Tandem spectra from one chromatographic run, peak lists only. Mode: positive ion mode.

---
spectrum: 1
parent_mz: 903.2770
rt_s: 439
m_z: [899.958,880.613,900.294,899.625,880.278,880.947,900.629,881.282,900.964,881.613,901.304,899.283,881.952,901.593,899.862,900.847,240.948,882.286]
h: [100,79,77,62,61,58,41,31,16,10,7,7,6,4,3,2,2,2]

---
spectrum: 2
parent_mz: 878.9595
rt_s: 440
m_z: [554.370,583.391,496.325,438.283,467.305,409.260,875.347,525.350,875.601,641.435,117.060,612.411,863.840,875.079,863.584,554.866,525.848,670.453,496.824,467.802,876.075,612.916,563.382,853.591,438.783,447.284,876.318,670.961,175.108,860.931]
h: [100,100,97,93,91,74,63,63,60,59,58,51,51,51,50,48,46,45,43,41,40,39,38,38,37,37,35,34,34,33]

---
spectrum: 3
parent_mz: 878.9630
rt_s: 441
m_z: [525.349,438.279,496.324,409.258,841.324,467.302,467.807,641.436,612.411,157.077,583.389,554.872,525.855,670.455,875.581,841.577,389.240,863.583,447.290,496.831,554.366,860.932,728.494,841.824,117.060,831.061,863.830,815.804]
h: [100,95,86,76,74,69,59,48,46,46,46,46,45,44,43,42,41,40,40,39,37,37,35,35,34,33,32,32]

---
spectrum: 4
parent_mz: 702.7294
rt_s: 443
m_z: [702.732,666.456,666.207,680.470,665.959,666.963,172.955,228.967,666.708,254.969,214.946,680.721,699.493,700.496,459.202,699.986,240.947,680.970,120.938,559.468,104.959,699.545,553.382,700.612,162.048,538.488,116.074,163.981,158.939,685.953,350.924,669.973,658.452,537.491]
h: [100,48,46,32,29,27,26,25,25,25,22,21,19,18,17,17,17,15,15,14,14,13,13,13,12,11,11,10,10,10,9,9,9,9]

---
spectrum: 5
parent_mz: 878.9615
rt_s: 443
m_z: [467.300,496.329,583.393,389.241,641.434,409.257,875.335,863.584,583.898,875.105,841.582,641.940,875.594,525.351,554.372,842.070,240.944,841.821,841.327,438.280,525.849,496.823,117.059,670.458,863.837,670.968,467.805,875.821,845.585,875.937,157.097,867.094]
h: [100,90,80,75,75,67,66,65,60,59,58,58,53,53,51,51,50,48,48,47,46,46,45,45,45,45,44,42,41,41,40,39]

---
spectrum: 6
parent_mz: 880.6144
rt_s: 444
m_z: [880.614,878.095,877.844,878.596,878.347,467.301,877.604,438.283,879.091,496.327,525.345,878.844,496.827,409.256,186.101,612.414,841.823,554.371,845.577,438.783,670.454,796.549,795.544,853.590,737.513,863.834,215.123,214.946,525.848,864.588,467.811,389.244,583.396,380.236,842.072,641.439]
h: [100,4,3,2,2,2,2,2,2,1,1,1,1,1,1,1,1,1,1,1,1,1,1,1,1,1,1,1,1,1,1,1,1,1,1,1]

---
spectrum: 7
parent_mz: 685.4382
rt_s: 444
m_z: [685.438,666.452,666.207,519.259,666.708,104.959,214.946,665.945,186.973,228.964,683.450,240.952,520.260,681.464,254.966]
h: [100,3,3,2,1,1,1,1,1,1,1,1,1,1,1]

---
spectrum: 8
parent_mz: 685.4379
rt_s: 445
m_z: [685.437,666.202,666.452,665.953,519.254,214.947,186.970,228.963,683.429,666.705,666.956,254.968]
h: [100,5,2,2,1,1,1,1,1,1,1,1]

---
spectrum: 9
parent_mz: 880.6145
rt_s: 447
m_z: [880.614,878.093,878.593,878.342,877.846,878.850,467.305,438.278,496.326,879.072,525.850,409.258,554.369,525.349,438.783,583.391,175.107,864.093,795.547,679.463,612.410,467.799,860.943,612.915,563.379,842.075,496.827,786.541,233.158,867.342,641.935,841.816,877.589,728.504,841.568,215.125]
h: [100,3,3,2,2,2,2,1,1,1,1,1,1,1,1,1,1,1,1,1,1,1,1,1,1,1,1,1,1,1,1,1,1,1,1,1]

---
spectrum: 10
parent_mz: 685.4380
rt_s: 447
m_z: [685.438,665.953,666.200,666.457,519.258,666.698,176.042,184.864,240.949,228.965,104.961,359.012,214.946,666.956,523.477]
h: [100,2,2,2,2,1,1,1,1,1,1,1,1,1,1]

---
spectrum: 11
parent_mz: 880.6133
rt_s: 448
m_z: [880.612,878.095,877.849,878.349,878.594,878.842,877.591,438.282,496.323,554.366,467.308,879.077,641.434,554.874,612.408,525.349,583.394,679.462,842.068,244.145,380.235,670.448,845.069,621.418,841.560,841.811,496.829,175.105,409.258,863.833,841.324,795.541,389.238,737.498,438.783,863.338]
h: [100,4,2,2,2,2,2,2,1,1,1,1,1,1,1,1,1,1,1,1,1,1,1,1,1,1,1,1,1,1,1,1,1,1,1,1]

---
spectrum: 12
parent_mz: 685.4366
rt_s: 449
m_z: [685.437,666.204,666.452,666.711,665.948,519.264,104.959,214.945,683.451,666.957,186.972,172.954,123.009,268.984,667.198,176.043]
h: [100,3,3,2,2,1,1,1,1,1,1,1,1,1,1,1]

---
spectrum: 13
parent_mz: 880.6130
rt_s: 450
m_z: [880.612,878.094,878.347,878.587,496.325,841.568,438.283,877.596,380.237,863.827,879.082,409.261,877.846,612.407,525.345,841.820,467.301,467.802,866.835,641.436,99.046,254.963,351.215,554.368,117.059,670.454,583.393,795.543,505.331,737.508,525.854,878.835,447.286,845.084,583.894,389.242]
h: [100,3,3,2,2,2,2,2,2,1,1,1,1,1,1,1,1,1,1,1,1,1,1,1,1,1,1,1,1,1,1,1,1,1,1,1]

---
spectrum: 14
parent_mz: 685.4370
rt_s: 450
m_z: [685.436,666.203,666.450,665.954,519.257,666.705,666.953,228.964,683.426,104.959,240.948,681.470,186.970,214.946,520.258,299.048]
h: [100,4,3,2,2,2,1,1,1,1,1,1,1,1,1,1]

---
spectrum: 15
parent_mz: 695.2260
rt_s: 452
m_z: [691.722,695.225,691.970,692.222,680.711,680.460,680.964,692.469,681.465,691.463,681.227,240.947,692.138,693.386,214.948,680.211,228.963,172.953,104.958,677.707,666.448,693.147,692.724,254.966,677.458,176.039,666.199,693.446,158.940,583.393,679.957,691.581,437.183,554.366,186.972,467.808]
h: [100,86,79,68,61,45,41,32,17,17,17,17,12,12,11,11,10,10,9,9,8,8,8,7,7,7,7,7,6,6,6,6,6,6,6,6]

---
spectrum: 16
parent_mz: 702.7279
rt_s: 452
m_z: [699.416,702.727,700.426,666.205,680.716,666.706,666.459,665.955,680.460,680.967,254.965,163.983,681.224,699.488,240.950,172.954,228.963,428.203,554.371,700.487,681.465,445.286,553.451,699.998,104.959,657.439,679.965,99.047,181.058,226.936,612.907,268.985,176.038,210.028,482.803,666.971]
h: [100,78,68,66,66,45,40,31,30,30,25,24,22,22,20,18,17,16,13,12,11,11,10,10,10,10,10,10,9,9,9,9,8,8,8,8]

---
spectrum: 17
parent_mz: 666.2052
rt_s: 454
m_z: [666.204,519.256,214.947,254.963,520.259,228.962,438.279,495.256,551.325,172.953,496.331,240.949,176.041,587.544,663.469,664.427,273.171,409.254,102.093,186.972,525.346,554.865,467.803,389.243,583.399,601.442,588.553,313.184,612.410,455.298,380.245,641.932,243.923]
h: [100,13,6,5,5,5,5,4,4,3,3,3,3,3,3,3,2,2,2,2,2,2,2,2,2,2,2,2,2,2,2,2,1]

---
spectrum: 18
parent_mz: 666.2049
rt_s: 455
m_z: [666.205,519.266,228.965,551.325,240.948,587.534,268.983,520.260,467.302,172.953,254.966,495.264,494.004,664.409,467.807,184.868,378.962,186.973,214.948,554.367,496.329,664.469,429.777,554.875,525.347,175.007,297.271,583.388,438.279,663.453,176.041,497.328,104.960]
h: [100,10,6,4,4,4,3,3,3,3,3,2,2,2,2,2,2,2,2,2,2,2,2,2,2,2,2,2,2,2,2,2,1]

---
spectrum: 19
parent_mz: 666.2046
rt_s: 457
m_z: [666.205,519.259,520.260,214.947,495.267,601.445,551.332,186.970,554.371,240.948,663.458,409.263,525.346,104.958,663.492,612.412,467.308,172.957,525.853,228.966,496.335,496.832,526.339,447.285,664.479,641.436,268.978,493.340,156.962,254.966,351.226,597.318]
h: [100,17,5,5,3,3,3,3,3,2,2,2,2,2,2,2,2,2,2,2,2,2,2,2,2,2,1,1,1,1,1,1]

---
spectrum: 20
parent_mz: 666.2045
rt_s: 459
m_z: [666.205,519.257,186.972,254.967,268.982,520.262,554.370,447.280,228.959,551.323,663.466,214.944,552.335,601.452,176.989,525.349,104.958,554.860,166.983,495.262,583.892,496.333,378.961,587.546,371.238,438.282,172.953,390.914,128.921,409.261,467.305,176.041,377.236,380.237,612.408,432.956]
h: [100,19,5,5,5,4,4,3,3,3,3,3,3,2,2,2,2,2,2,2,2,2,2,2,2,2,2,2,2,2,2,2,2,2,2,2]

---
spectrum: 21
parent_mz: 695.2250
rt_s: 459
m_z: [695.226,691.720,691.970,680.713,680.968,692.226,692.472,681.215,680.464,691.472,692.726,254.965,693.467,665.954,680.212,681.465,268.985,666.459,186.974,240.950,666.950,693.528,496.328,681.710,186.097,677.197,610.459,679.949,692.424,467.810,226.932,583.888,693.237,228.966]
h: [100,81,74,63,61,58,39,32,26,23,14,10,9,9,9,8,8,8,7,7,6,6,6,6,5,5,5,5,5,5,4,4,4,4]

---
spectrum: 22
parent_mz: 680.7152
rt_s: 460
m_z: [680.714,666.456,666.206,665.957,666.705,519.258,495.263,228.963,677.214,677.718,186.973,607.385,612.414,172.954,467.810,176.044,496.327,214.946,621.418,677.471,104.957,667.203,663.456,493.321,678.450,240.948,551.327,609.445,438.282,268.983,157.077]
h: [100,16,15,12,6,5,5,4,4,4,3,3,3,3,3,3,3,3,3,3,3,3,2,2,2,2,2,2,2,2,2]

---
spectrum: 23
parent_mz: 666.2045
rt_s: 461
m_z: [666.202,519.257,214.946,520.264,228.970,629.373,254.966,240.948,525.350,176.041,186.973,496.264,612.406,104.960,563.372,389.238,663.427,172.957,378.959,438.280,295.137,467.802,587.545,495.264,607.386,221.952,380.227,200.931,429.270]
h: [100,17,8,6,6,6,5,5,4,4,4,4,3,3,3,3,3,2,2,2,2,2,2,2,2,2,2,2,2]

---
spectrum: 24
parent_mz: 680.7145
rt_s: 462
m_z: [680.713,666.206,666.452,665.950,666.705,214.946,104.959,519.256,551.320,228.966,380.237,663.458,677.214,607.385,610.448,608.392,609.445,254.967,666.956,554.369,678.370,409.254,495.265,678.247,186.975,667.218,525.842,583.399,438.279,612.424,677.382,678.053,467.301,641.433,268.977,601.437]
h: [100,17,15,13,7,6,5,5,4,4,4,4,4,3,3,3,3,3,3,3,3,2,2,2,2,2,2,2,2,2,2,2,2,2,2,2]

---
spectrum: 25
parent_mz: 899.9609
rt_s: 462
m_z: [899.961,880.614,880.279,880.948,881.283,881.614,881.951,496.328,641.434,863.834,852.833,467.803,240.949,254.964,496.832,554.371,583.392,467.308,879.828,879.575,852.583,898.375,612.911,855.828,157.076,866.846,898.157,699.482,882.289,563.377,525.351,841.811,612.407,897.841,728.498,389.247]
h: [100,44,38,37,18,7,3,2,2,2,2,2,2,2,2,2,2,2,1,1,1,1,1,1,1,1,1,1,1,1,1,1,1,1,1,1]

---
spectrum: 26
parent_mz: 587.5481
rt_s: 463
m_z: [587.547,519.256,520.259,104.959,186.970,172.957,214.946,521.269,209.926,240.948,134.973,123.011,90.941,584.380,268.985,184.864,176.038]
h: [100,30,9,4,3,3,2,2,1,1,1,1,1,1,1,1,1]

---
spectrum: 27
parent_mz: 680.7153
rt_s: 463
m_z: [680.712,666.202,666.453,665.950,666.703,228.963,104.959,172.954,666.952,214.947,677.209,607.395,551.337,677.465,240.947,677.710,663.452,519.258,496.332,641.928,670.471,495.264,409.257,158.937,583.890,496.827,677.371,641.436,268.979,438.780,487.323,186.099]
h: [100,20,11,11,9,4,4,4,4,3,3,3,3,3,3,3,3,3,3,3,3,2,2,2,2,2,2,2,2,2,2,2]

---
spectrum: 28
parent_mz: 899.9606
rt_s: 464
m_z: [899.960,880.614,880.279,880.943,881.281,881.612,641.436,467.299,496.322,881.953,554.372,409.258,525.345,467.803,117.058,554.871,583.897,583.388,853.582,897.103,254.967,670.453,496.828,157.098,897.500,841.582,438.282,240.951,896.283,882.083,852.837,898.382,351.211,879.564,612.411,856.327]
h: [100,42,28,26,13,7,3,2,2,2,2,2,2,2,2,2,2,2,2,2,1,1,1,1,1,1,1,1,1,1,1,1,1,1,1,1]

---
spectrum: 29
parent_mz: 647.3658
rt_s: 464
m_z: [647.362,104.959,172.956,214.946,268.982,608.415,176.043,254.962,645.543,90.941,228.969,186.971,226.932,609.430,166.985,240.950]
h: [100,3,2,2,2,2,2,2,1,1,1,1,1,1,1,1]

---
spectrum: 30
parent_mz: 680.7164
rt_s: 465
m_z: [680.716,666.456,666.202,665.954,172.954,519.269,666.707,607.391,214.948,554.368,551.328,380.239,666.961,409.255,677.208,677.466,608.394,254.965,438.283,228.964,677.371,176.041,186.973,554.884,240.946,552.337,678.363,323.148,175.010,495.263,520.263,667.199]
h: [100,13,13,8,5,5,4,3,3,3,3,3,3,3,2,2,2,2,2,2,2,2,2,2,2,2,2,2,2,2,2,2]

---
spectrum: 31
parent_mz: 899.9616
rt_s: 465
m_z: [899.961,880.613,880.949,880.278,881.284,881.610,467.805,852.823,554.374,583.392,467.312,240.947,641.939,853.072,882.289,612.909,389.243,879.577,612.416,866.830,881.949,438.288,856.824,856.082,879.825,853.586,525.350,525.847,641.434,856.589,409.265,380.237,172.953,409.759,699.482,99.046]
h: [100,37,28,27,16,6,2,2,2,2,2,2,2,2,2,2,2,2,2,1,1,1,1,1,1,1,1,1,1,1,1,1,1,1,1,1]

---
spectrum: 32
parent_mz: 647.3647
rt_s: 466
m_z: [647.364,172.956,186.971,608.419,176.039,254.964,104.959,609.422,645.544,214.948,228.967,644.359,176.988,147.051,329.233,123.011,244.938,645.332]
h: [100,4,4,3,3,3,2,2,2,2,1,1,1,1,1,1,1,1]

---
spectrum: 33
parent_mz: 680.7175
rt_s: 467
m_z: [680.716,666.203,666.453,665.951,666.705,677.458,525.346,519.258,677.215,172.955,254.961,467.305,176.990,409.256,612.408,268.982,313.187,525.854,186.972,104.958,214.946,496.330,666.967,677.971,377.233,551.328,641.429,438.283,663.453,447.294,371.235,607.389]
h: [100,16,10,8,7,5,3,3,3,3,3,2,2,2,2,2,2,2,2,2,2,2,2,2,2,2,2,2,2,2,1,1]

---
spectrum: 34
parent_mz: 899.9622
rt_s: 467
m_z: [899.962,880.616,880.281,880.949,881.284,881.614,583.392,898.374,525.349,879.577,496.324,881.856,117.060,880.083,240.950,157.096,186.100,856.076,881.945,856.328,525.851,380.237,699.484,467.305,612.418,563.382,554.378,641.436,879.322,882.603,819.548,897.572,856.591,841.319,881.090,852.577]
h: [100,32,27,23,13,6,3,2,2,2,2,2,2,2,2,1,1,1,1,1,1,1,1,1,1,1,1,1,1,1,1,1,1,1,1,1]

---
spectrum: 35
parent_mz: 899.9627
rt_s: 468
m_z: [899.961,880.613,880.948,880.281,881.282,881.614,853.592,881.948,186.100,467.812,409.259,525.347,670.457,496.320,898.370,554.366,856.328,525.851,897.333,583.389,240.948,467.303,612.413,853.082,273.169,641.429,699.483,389.238,852.830,816.057,883.074,895.959,495.316,554.877,866.846,786.545]
h: [100,32,23,21,12,5,2,2,2,2,2,2,2,2,2,2,1,1,1,1,1,1,1,1,1,1,1,1,1,1,1,1,1,1,1,1]

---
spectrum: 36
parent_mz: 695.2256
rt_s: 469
m_z: [695.227,691.971,691.722,680.714,692.229,680.463,680.967,681.217,692.475,691.469,692.723,681.467,254.967,186.971,629.370,172.954,496.330,693.446,680.208,214.947,496.819,681.717,240.950,641.934,525.343,665.952,692.976,228.964,467.804,512.665,670.961]
h: [100,75,66,47,40,38,29,23,17,13,10,9,7,5,5,5,5,5,4,4,4,4,3,3,3,3,3,3,3,3,3]

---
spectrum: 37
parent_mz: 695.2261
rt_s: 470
m_z: [695.227,680.711,691.720,691.973,692.224,680.965,680.462,681.219,692.474,691.467,681.470,240.947,104.958,693.446,447.287,186.975,438.278,680.218,583.399,692.722,254.963,693.563,172.955,693.029,666.452,691.868,117.059,665.949,409.255,670.451,612.415,679.459,693.391,214.947,432.999,519.258]
h: [100,53,50,49,38,37,31,17,16,10,10,9,7,7,6,6,5,5,5,5,5,5,4,3,3,3,3,3,3,3,3,3,3,3,3,3]

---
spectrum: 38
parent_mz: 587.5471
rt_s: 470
m_z: [587.547,519.258,520.260,104.959,585.450,186.972,176.041,172.954,585.534,521.258,90.938,134.972,128.922,584.310,254.966,240.952]
h: [100,50,16,5,5,4,4,4,3,2,2,2,2,2,2,2]

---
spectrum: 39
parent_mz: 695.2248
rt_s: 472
m_z: [695.226,691.970,691.720,680.715,692.226,680.459,680.962,681.217,692.474,691.474,692.720,681.467,693.403,665.945,525.349,172.956,409.260,641.938,228.962,493.323,693.466,554.372,666.198,454.965,438.774,691.803,693.577,240.945,254.962,437.197,438.279,176.043,666.455,616.955,467.315,680.840]
h: [100,56,55,39,38,35,30,22,14,11,11,7,6,5,5,5,4,4,4,4,4,4,4,3,3,3,3,3,3,3,3,3,3,3,3,3]

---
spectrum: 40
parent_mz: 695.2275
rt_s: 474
m_z: [695.228,691.973,691.724,680.715,680.465,680.964,692.226,692.478,691.471,681.214,681.474,172.955,254.964,447.294,692.727,186.973,525.345,240.949,611.418,380.237,680.219,554.367,496.330,200.932,670.454,438.279,679.956,409.762,666.207,666.454,371.234,693.427,134.973,268.977,468.316,435.271]
h: [100,52,47,44,33,28,23,20,15,15,9,8,6,5,5,5,4,4,4,4,4,4,3,3,3,3,3,3,3,3,3,3,3,2,2,2]

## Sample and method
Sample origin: Paenibacillus
MS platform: impact HD
Sample: material: bacterial culture extract; medium: BHI; treatment: coffee extract; time: 48 h
Title: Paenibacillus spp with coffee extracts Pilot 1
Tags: Paenibacillus, Coffee
